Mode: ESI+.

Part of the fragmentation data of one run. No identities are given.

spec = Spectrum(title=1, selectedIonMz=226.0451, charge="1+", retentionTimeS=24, peakList={56.965: 3, 62.982: 2, 90.977: 8, 98.919: 2, 104.992: 38, 113.964: 2, 116.993: 7, 130.982: 2, 134.060: 5, 142.018: 2, 152.071: 2, 156.998: 2, 179.023: 6, 185.041: 2, 197.033: 2, 226.045: 100})

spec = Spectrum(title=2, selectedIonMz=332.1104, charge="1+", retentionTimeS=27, peakList={56.965: 6, 113.986: 6, 135.003: 33, 149.060: 62, 159.006: 46, 159.028: 23, 166.963: 10, 186.080: 49, 197.915: 6, 202.075: 6, 204.091: 65, 212.069: 100, 213.071: 5, 222.101: 6, 228.091: 18, 230.070: 29, 246.102: 7, 248.081: 19, 272.079: 15, 287.061: 7, 308.900: 5, 332.109: 55})

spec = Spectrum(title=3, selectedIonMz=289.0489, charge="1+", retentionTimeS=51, peakList={56.965: 5, 84.960: 4, 174.023: 4, 192.033: 12, 215.049: 7, 217.065: 18, 235.075: 10, 243.044: 7, 261.054: 100, 262.059: 6, 279.065: 38})

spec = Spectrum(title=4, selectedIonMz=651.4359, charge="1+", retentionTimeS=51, peakList={188.070: 10, 217.066: 7, 261.054: 100, 262.058: 5, 279.065: 40, 316.060: 4, 430.111: 10, 447.134: 56, 448.136: 6})

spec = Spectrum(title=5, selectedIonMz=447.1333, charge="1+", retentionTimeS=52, peakList={188.071: 7, 192.033: 6, 217.065: 13, 235.076: 8, 243.044: 6, 261.054: 100, 262.057: 7, 279.065: 39, 316.061: 6, 402.112: 7, 430.106: 9, 447.133: 13})

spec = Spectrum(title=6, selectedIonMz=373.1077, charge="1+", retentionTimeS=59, peakList={56.965: 5, 192.032: 10, 206.049: 5, 215.049: 7, 217.065: 23, 235.077: 10, 243.043: 7, 261.054: 100, 262.058: 7, 279.065: 36, 363.020: 5})

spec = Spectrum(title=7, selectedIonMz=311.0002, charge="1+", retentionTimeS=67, peakList={56.965: 6, 178.017: 21, 180.034: 23, 196.028: 23, 198.044: 21, 206.013: 20, 208.028: 4, 224.023: 92, 242.034: 31, 287.984: 100, 288.928: 14, 305.995: 36})

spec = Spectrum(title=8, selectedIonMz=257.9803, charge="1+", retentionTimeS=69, peakList={62.982: 60, 78.907: 7, 84.960: 13, 104.107: 39, 108.894: 6, 110.911: 6, 125.935: 30, 126.943: 9, 140.068: 47, 166.024: 17, 189.935: 7, 194.019: 100, 204.933: 9, 216.951: 10, 234.951: 13, 257.981: 44})

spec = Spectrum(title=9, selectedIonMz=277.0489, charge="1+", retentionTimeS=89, peakList={56.965: 5, 84.960: 9, 105.033: 6, 107.987: 4, 130.050: 4, 143.001: 4, 161.013: 5, 192.033: 20, 204.024: 5, 204.934: 19, 210.044: 92, 212.947: 4, 213.923: 8, 222.944: 9, 228.054: 16, 236.023: 65, 236.923: 4, 253.881: 6, 254.034: 100, 254.911: 5, 272.044: 5})

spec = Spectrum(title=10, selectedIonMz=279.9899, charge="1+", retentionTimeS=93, peakList={84.960: 11, 105.034: 100, 106.037: 6, 124.086: 9, 129.055: 4, 156.012: 10, 200.918: 11, 204.044: 27, 228.914: 12, 256.908: 6})

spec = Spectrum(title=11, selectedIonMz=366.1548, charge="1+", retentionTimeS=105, peakList={90.977: 14, 174.091: 8, 190.123: 100, 191.126: 6, 366.154: 12})

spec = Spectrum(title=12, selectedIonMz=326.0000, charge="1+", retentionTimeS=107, peakList={73.010: 6, 74.978: 5, 121.065: 15, 137.141: 8, 205.018: 10, 210.778: 7, 223.028: 100, 226.916: 27, 241.038: 43, 244.925: 11, 256.896: 7, 258.004: 7, 258.033: 8, 274.907: 41, 292.917: 12, 298.938: 12, 302.903: 7, 302.983: 42, 316.946: 10, 320.994: 28})

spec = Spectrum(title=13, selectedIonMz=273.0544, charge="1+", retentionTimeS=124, peakList={56.965: 6, 84.960: 25, 96.983: 7, 102.970: 6, 128.973: 17, 158.928: 13, 176.938: 16, 188.038: 5, 195.032: 5, 204.933: 22, 206.049: 81, 214.917: 5, 224.060: 24, 232.028: 6, 232.928: 78, 250.039: 66, 250.939: 45, 268.049: 100})

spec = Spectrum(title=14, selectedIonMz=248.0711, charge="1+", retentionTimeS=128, peakList={84.960: 42, 102.970: 7, 124.086: 6, 184.073: 90, 185.080: 13, 192.910: 33, 210.921: 11, 224.927: 16, 238.915: 7, 248.071: 100})

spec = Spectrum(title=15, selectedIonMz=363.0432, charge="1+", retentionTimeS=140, peakList={84.960: 5, 180.044: 8, 186.053: 16, 198.055: 4, 208.039: 25, 226.050: 15, 271.087: 4, 317.036: 9, 335.048: 34, 344.054: 5, 353.059: 100, 354.061: 9, 363.043: 53})

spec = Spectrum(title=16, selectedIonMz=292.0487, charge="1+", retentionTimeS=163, peakList={56.965: 5, 100.991: 5, 119.136: 4, 167.038: 4, 220.065: 100, 221.069: 7, 226.082: 7, 232.928: 10, 236.269: 5, 238.075: 33, 243.107: 4, 264.055: 5, 270.072: 8, 282.064: 20})

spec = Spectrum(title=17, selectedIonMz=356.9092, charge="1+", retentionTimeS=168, peakList={90.977: 100, 123.918: 5, 124.923: 5, 151.891: 5, 220.935: 48, 241.793: 6, 288.921: 20})

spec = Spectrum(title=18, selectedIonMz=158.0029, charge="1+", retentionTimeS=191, peakList={55.935: 27, 56.965: 7, 78.997: 6, 88.969: 4, 90.948: 5, 97.008: 38, 106.992: 35, 107.951: 4, 114.972: 4, 125.003: 100, 125.961: 8, 128.951: 24, 135.945: 12, 146.961: 25, 153.956: 12})

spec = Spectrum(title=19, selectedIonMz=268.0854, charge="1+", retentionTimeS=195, peakList={218.106: 7, 227.059: 45, 245.070: 100, 263.080: 45})

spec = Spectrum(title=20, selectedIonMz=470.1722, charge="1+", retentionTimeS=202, peakList={86.097: 9, 134.999: 4, 191.049: 39, 192.056: 23, 298.140: 5, 367.110: 12, 383.104: 100, 384.106: 14, 396.135: 14, 470.169: 11})

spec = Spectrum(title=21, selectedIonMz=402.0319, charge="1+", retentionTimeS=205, peakList={299.058: 15, 317.069: 12, 361.005: 21, 379.016: 100, 380.018: 10, 397.026: 9})

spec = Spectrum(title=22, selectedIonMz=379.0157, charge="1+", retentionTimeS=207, peakList={59.031: 5, 89.060: 7, 122.143: 5, 194.951: 6, 227.093: 6, 281.250: 6, 299.059: 10, 301.869: 6, 317.068: 7, 349.296: 6, 361.004: 12, 376.747: 6, 379.015: 100})

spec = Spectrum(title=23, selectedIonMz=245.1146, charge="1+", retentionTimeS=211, peakList={56.965: 9, 84.960: 37, 102.970: 5, 105.071: 5, 120.981: 5, 169.084: 5, 170.060: 62, 175.064: 6, 199.064: 8, 212.916: 7, 217.075: 26, 235.086: 9, 245.115: 100})

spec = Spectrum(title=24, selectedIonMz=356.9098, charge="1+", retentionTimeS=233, peakList={90.977: 100, 220.935: 59, 288.922: 19})

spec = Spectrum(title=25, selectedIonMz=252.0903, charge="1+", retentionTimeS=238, peakList={56.965: 5, 80.948: 15, 91.927: 6, 123.042: 6, 203.095: 34, 210.950: 4, 221.106: 13, 229.075: 42, 247.085: 100})

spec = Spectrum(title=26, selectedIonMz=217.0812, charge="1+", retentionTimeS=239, peakList={74.987: 4, 80.948: 30, 81.885: 4, 90.977: 7, 98.076: 4, 157.026: 21, 175.965: 5, 176.971: 6, 202.123: 15, 214.074: 4, 217.081: 100})

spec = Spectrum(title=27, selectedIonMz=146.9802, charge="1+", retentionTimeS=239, peakList={64.928: 17, 84.960: 13, 88.953: 5, 105.954: 9, 122.019: 6, 123.964: 100, 124.015: 31, 128.071: 4, 142.026: 5, 146.981: 5})

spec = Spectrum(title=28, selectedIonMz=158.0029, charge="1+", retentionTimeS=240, peakList={55.935: 29, 56.965: 8, 78.997: 6, 88.969: 4, 90.948: 6, 90.977: 12, 97.008: 40, 102.091: 9, 106.992: 34, 107.950: 4, 125.003: 100, 125.961: 8, 128.951: 27, 135.946: 11, 146.961: 22, 153.956: 13})

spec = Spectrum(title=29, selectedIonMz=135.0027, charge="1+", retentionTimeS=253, peakList={56.965: 15, 71.029: 86, 80.034: 12, 83.038: 9, 84.960: 100, 91.000: 14, 95.996: 11, 102.970: 17, 107.049: 16, 120.981: 12, 135.003: 11})

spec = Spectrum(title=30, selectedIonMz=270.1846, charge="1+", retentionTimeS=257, peakList={53.051: 1, 107.120: 1, 135.003: 13, 140.068: 3, 161.087: 1, 224.935: 1, 237.148: 1, 240.139: 2, 270.185: 100})

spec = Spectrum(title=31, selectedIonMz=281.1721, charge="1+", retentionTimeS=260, peakList={78.933: 2, 82.945: 13, 84.959: 8, 90.976: 4, 95.086: 2, 124.086: 2, 216.951: 7, 234.960: 12, 281.171: 100})

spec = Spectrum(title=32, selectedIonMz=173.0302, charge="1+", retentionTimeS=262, peakList={72.081: 4, 86.097: 4, 99.003: 11, 122.019: 60, 130.039: 8, 130.966: 4, 132.004: 17, 148.977: 9, 149.940: 9, 150.014: 100})

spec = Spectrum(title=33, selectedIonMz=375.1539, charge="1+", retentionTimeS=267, peakList={90.977: 5, 120.966: 100, 156.068: 4, 259.166: 25, 277.177: 9, 357.145: 42})

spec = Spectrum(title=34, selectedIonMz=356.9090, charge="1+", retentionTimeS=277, peakList={90.977: 100, 220.935: 53, 288.921: 16})

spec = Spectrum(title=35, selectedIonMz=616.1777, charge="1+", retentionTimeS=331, peakList={59.050: 10, 87.109: 6, 90.977: 11, 92.992: 6, 343.112: 6, 346.214: 6, 353.418: 6, 557.163: 53, 558.168: 11, 616.179: 100})

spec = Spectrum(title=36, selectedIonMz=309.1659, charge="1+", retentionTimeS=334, peakList={68.026: 4, 90.868: 4, 90.976: 19, 112.142: 4, 135.002: 5, 291.160: 5, 309.167: 100})

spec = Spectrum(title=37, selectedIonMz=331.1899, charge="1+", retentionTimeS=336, peakList={81.087: 5, 90.977: 7, 149.060: 100, 275.127: 27, 331.186: 54})

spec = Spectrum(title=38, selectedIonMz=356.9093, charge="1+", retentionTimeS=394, peakList={90.977: 100, 220.935: 68, 288.922: 22})

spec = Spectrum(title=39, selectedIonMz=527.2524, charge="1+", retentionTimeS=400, peakList={84.960: 23, 319.195: 14, 333.209: 57, 337.204: 23, 345.209: 4, 351.221: 37, 361.205: 100, 362.209: 12, 379.215: 62, 380.219: 9, 391.215: 12, 393.230: 11})

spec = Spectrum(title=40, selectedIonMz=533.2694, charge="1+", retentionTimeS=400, peakList={104.107: 12, 104.992: 100, 116.992: 17, 135.003: 9, 325.210: 8, 339.227: 9, 367.222: 22, 397.231: 6, 465.284: 19})

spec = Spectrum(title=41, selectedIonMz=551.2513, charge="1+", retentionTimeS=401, peakList={80.948: 5, 84.960: 6, 86.096: 4, 104.107: 28, 184.073: 29, 220.935: 5, 279.889: 4, 302.267: 4, 343.195: 38, 344.195: 7, 357.211: 37, 369.208: 9, 385.205: 100, 386.207: 8, 479.982: 4})

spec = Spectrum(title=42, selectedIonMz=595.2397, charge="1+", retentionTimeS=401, peakList={56.980: 4, 129.858: 6, 146.904: 6, 166.963: 100, 184.073: 61, 184.973: 29, 288.107: 6, 387.182: 11, 429.193: 57, 438.101: 7})

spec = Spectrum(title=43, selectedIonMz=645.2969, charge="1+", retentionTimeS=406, peakList={90.977: 6, 92.860: 4, 138.923: 4, 146.982: 18, 175.005: 4, 203.943: 4, 264.127: 5, 286.989: 69, 341.306: 10, 465.237: 100, 466.240: 9, 487.276: 5, 546.353: 6, 645.297: 6})

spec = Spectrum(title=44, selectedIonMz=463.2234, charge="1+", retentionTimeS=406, peakList={59.050: 12, 88.871: 4, 104.993: 6, 129.987: 6, 176.993: 25, 463.220: 100})

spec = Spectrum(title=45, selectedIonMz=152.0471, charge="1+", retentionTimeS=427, peakList={58.066: 15, 59.073: 22, 87.004: 12, 88.004: 68, 88.023: 22, 89.002: 12, 97.009: 60, 98.007: 10, 100.014: 13, 100.024: 7, 105.003: 5, 106.015: 6, 111.020: 15, 113.964: 7, 115.964: 15, 128.019: 14, 133.974: 11, 138.980: 10, 152.047: 100})

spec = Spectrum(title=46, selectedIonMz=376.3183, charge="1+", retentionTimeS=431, peakList={65.019: 4, 71.025: 4, 90.977: 39, 158.965: 6, 176.226: 4, 186.981: 4, 376.318: 100})

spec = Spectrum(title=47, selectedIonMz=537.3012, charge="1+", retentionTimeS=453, peakList={90.976: 20, 104.107: 6, 104.992: 100, 116.992: 7, 129.987: 5, 135.003: 6, 165.014: 4, 201.997: 4, 265.963: 6, 329.242: 13, 343.260: 6, 371.254: 25, 469.316: 5})

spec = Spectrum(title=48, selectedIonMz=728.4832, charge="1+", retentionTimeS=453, peakList={86.097: 28, 146.982: 28, 184.073: 100, 185.076: 4, 545.415: 13})

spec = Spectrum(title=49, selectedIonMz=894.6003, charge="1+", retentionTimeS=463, peakList={86.096: 28, 146.982: 21, 184.073: 100})

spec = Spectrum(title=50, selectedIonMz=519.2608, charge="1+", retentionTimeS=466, peakList={51.914: 1, 84.891: 2, 104.107: 16, 131.941: 2, 245.983: 2, 347.660: 2, 363.171: 3, 373.212: 3, 459.251: 8, 519.261: 100})

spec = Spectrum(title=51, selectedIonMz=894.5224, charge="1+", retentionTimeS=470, peakList={86.097: 41, 146.982: 44, 184.073: 100, 643.474: 7})

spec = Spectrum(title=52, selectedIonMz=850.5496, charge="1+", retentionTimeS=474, peakList={51.015: 4, 86.097: 67, 92.947: 5, 123.116: 4, 133.895: 5, 146.982: 100, 184.073: 81, 466.796: 4, 484.121: 5})

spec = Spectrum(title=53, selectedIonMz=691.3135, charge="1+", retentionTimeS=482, peakList={86.097: 9, 125.000: 4, 181.026: 4, 184.073: 100, 185.077: 17, 691.314: 67})

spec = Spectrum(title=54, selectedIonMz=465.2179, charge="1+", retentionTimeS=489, peakList={325.212: 38, 397.232: 100, 398.234: 14})

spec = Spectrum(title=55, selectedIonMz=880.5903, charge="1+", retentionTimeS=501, peakList={86.097: 20, 125.000: 4, 146.982: 20, 184.073: 100})

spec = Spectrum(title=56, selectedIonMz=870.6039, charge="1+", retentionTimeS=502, peakList={86.097: 30, 146.982: 34, 184.073: 100, 619.471: 5})

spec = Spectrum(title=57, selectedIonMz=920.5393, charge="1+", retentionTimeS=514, peakList={66.920: 4, 68.091: 5, 71.969: 5, 81.070: 5, 86.097: 51, 87.047: 5, 93.070: 5, 108.946: 5, 120.846: 5, 146.982: 100, 669.482: 23, 816.906: 5})

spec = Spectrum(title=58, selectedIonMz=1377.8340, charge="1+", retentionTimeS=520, peakList={63.946: 6, 86.096: 77, 146.982: 69, 255.965: 6, 299.835: 6, 413.682: 7, 501.308: 7, 542.489: 100, 543.502: 10, 666.483: 53, 725.551: 50, 726.549: 8, 889.777: 9})

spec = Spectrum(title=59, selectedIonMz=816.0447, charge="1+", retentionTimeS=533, peakList={86.097: 22, 146.982: 19, 184.073: 100, 185.077: 11})

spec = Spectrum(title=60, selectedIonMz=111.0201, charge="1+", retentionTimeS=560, peakList={70.065: 7, 88.004: 100, 89.002: 15, 97.010: 79, 98.007: 18, 106.015: 5})

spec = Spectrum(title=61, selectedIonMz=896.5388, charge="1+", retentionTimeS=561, peakList={82.001: 6, 86.096: 69, 128.986: 6, 146.982: 100, 155.889: 7, 437.497: 7, 621.073: 7, 645.486: 29, 737.844: 7, 775.534: 9})
